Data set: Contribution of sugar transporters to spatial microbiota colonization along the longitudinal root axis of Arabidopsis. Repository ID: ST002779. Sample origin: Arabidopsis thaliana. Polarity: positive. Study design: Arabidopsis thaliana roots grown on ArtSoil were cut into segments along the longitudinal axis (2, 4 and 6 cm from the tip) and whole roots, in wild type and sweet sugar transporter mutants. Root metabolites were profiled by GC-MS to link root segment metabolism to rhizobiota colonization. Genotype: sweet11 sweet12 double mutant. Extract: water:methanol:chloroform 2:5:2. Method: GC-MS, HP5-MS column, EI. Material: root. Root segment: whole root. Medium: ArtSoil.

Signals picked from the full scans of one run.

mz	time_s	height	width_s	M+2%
66.0	429	1.9e4	2	-
118.0	429	1.5e4	2	-
116.0	429	1.4e4	2	-
71.1	429	1.2e4	2	-
61.0	429	1.2e4	2	-
144.0	429	1.1e4	2	-
188.0	429	8.9e3	2	-
158.0	429	7.8e3	2	-
164.0	429	7.4e3	1	-
99.1	429	5.7e3	2	-
189.0	429	4.7e3	2	-
114.0	429	4.4e3	1	-
113.0	429	4.3e3	2	-
129.0	429	3.3e3	2	-
177.0	430	6.6e3	2	20
219.1	430	6.1e3	1	-
81.0	430	6.0e3	2	-
111.0	430	4.2e3	1	-
117.0	431	1.5e4	2	-
157.0	431	6.6e3	2	-
113.1	431	8.1e3	2	-
112.0	431	3.5e3	2	-
98.0	431	3.3e3	3	-
160.0	433	3.1e3	1	-
71.1	434	2.1e4	2	-
101.0	434	9.2e3	1	-
129.0	434	5.5e3	2	-
116.0	434	4.8e3	1	-
173.0	434	4.2e3	1	-
111.0	434	4.3e3	2	-
137.0	437	3.9e3	2	-
70.1	437	6.4e3	2	-
146.1	437	1.4e4	1	-
129.0	437	4.1e3	2	-
142.0	437	3.3e3	2	-
84.0	437	3.1e3	2	-
105.0	437	2.7e3	3	-
128.0	437	2.6e3	2	-
188.1	437	1.7e4	1	5
355.1	437	1.3e4	2	24
